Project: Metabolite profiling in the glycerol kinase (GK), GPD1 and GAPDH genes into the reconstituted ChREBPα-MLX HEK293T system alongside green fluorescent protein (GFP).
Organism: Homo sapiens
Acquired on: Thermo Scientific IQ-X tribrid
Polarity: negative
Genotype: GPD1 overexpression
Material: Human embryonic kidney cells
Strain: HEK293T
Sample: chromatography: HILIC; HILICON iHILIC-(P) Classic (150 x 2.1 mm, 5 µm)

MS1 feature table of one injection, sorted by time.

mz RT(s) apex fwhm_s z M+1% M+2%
138.971 566 8.2e4 11 - - -
130.051 566 5.0e4 65 - - -
89.021 566 3.8e4 9 - - -
211.001 566 3.3e4 9 - - -
94.030 566 2.1e4 12 - - -
325.582 566 2.1e4 6 - - -
652.170 566 2.0e4 8 - - -
770.024 566 1.8e4 9 - - -
638.005 566 1.4e4 6 - - -
545.968 568 2.1e5 9 1 23 26
281.464 568 1.9e5 8 2 19 -
252.491 568 1.6e5 8 - - -
535.948 568 1.4e5 6 2 39 -
271.464 568 1.4e5 6 - - -
543.938 568 1.3e5 9 1 13 12
112.986 568 1.3e5 178 - - -
264.976 568 1.2e5 8 2 26 -
293.486 568 1.1e5 8 2 24 -
770.470 568 1.1e5 8 2 66 -
625.934 568 1.0e5 9 1 27 15
90.971 568 1.0e5 9 - - -
282.462 568 1.0e5 8 2 19 -
792.440 568 9.8e4 6 2 88 -
308.491 568 8.6e4 9 2 26 -
563.934 568 7.6e4 9 1 19 26
74.994 568 7.2e4 11 - - -
567.937 568 6.4e4 8 1 33 29
524.962 568 6.1e4 6 2 40 -
126.031 568 5.1e4 65 - - -
538.944 568 4.7e4 6 2 57 -
114.902 568 4.4e4 347 - - -
565.913 568 4.3e4 11 1 22 24
129.056 568 4.2e4 70 - - -
546.934 568 4.1e4 8 2 52 -
135.045 568 3.8e4 48 - - -
576.946 568 3.7e4 9 2 48 -
789.445 568 3.7e4 6 - - -
561.945 568 3.6e4 6 - - -
126.497 568 3.4e4 9 - - -
312.464 568 3.4e4 9 2 26 -
617.989 568 3.3e4 9 1 30 -
278.872 568 3.2e4 8 - - -
88.004 568 3.0e4 39 - - -
292.967 568 3.0e4 6 - - -
800.430 568 2.8e4 6 2 68 -
565.960 568 2.7e4 8 - - -
260.862 568 2.6e4 9 - - -
126.500 568 2.5e4 9 - - -
158.926 568 2.5e4 9 - - -
84.009 568 2.5e4 12 - - -
73.029 568 2.3e4 12 - - -
609.087 568 2.3e4 11 - - -
311.469 568 2.2e4 8 - - -
131.989 568 2.1e4 9 - - -
574.960 568 2.1e4 8 - - -
283.465 568 2.1e4 6 - - -
116.900 568 2.1e4 17 - - -
586.941 568 2.0e4 6 - - -
99.989 568 1.8e4 11 - - -
294.485 568 1.8e4 8 - - -
72.009 568 1.7e4 12 - - -
274.460 568 1.7e4 8 - - -
171.077 568 1.6e4 62 - - -
789.946 568 1.6e4 6 - - -
583.914 568 1.6e4 8 - - -
131.992 568 1.6e4 9 - - -
631.057 568 1.5e4 8 - - -
603.959 568 1.5e4 6 - - -
117.004 568 1.5e4 11 - - -
273.478 568 1.3e4 8 - - -
393.072 569 9.7e4 8 1 15 -
346.056 569 4.0e4 15 1 15 -
549.939 569 3.8e4 11 1 26 -
506.023 569 3.5e4 8 - - -
276.981 569 3.1e4 8 - - -
124.007 569 2.3e4 14 - - -
181.072 569 2.2e4 62 - - -
476.990 569 2.2e4 6 - - -
190.036 569 1.9e4 8 - - -
146.046 571 1.3e5 12 - - -
98.967 571 1.2e5 43 - - -
96.009 571 7.5e4 14 - - -
91.040 571 3.4e4 37 - - -
97.041 571 1.7e4 37 - - -
155.046 571 1.5e4 14 - - -
75.771 571 1.4e4 8 - - -
151.038 572 1.3e5 8 2 13 -
88.988 572 1.3e5 8 - - -
130.033 572 1.3e5 8 - - -
415.520 572 2.7e4 8 - - -
713.951 572 2.4e4 8 - - -
303.104 572 2.3e4 6 - - -
832.048 572 2.2e4 6 - - -
108.038 572 1.7e4 8 - - -
96.977 572 1.5e4 9 - - -
691.981 572 1.4e4 6 - - -
89.026 574 1.3e5 8 - - -
89.027 574 7.8e4 12 - - -
226.942 574 5.6e4 6 - - -
125.024 574 4.9e4 9 - - -
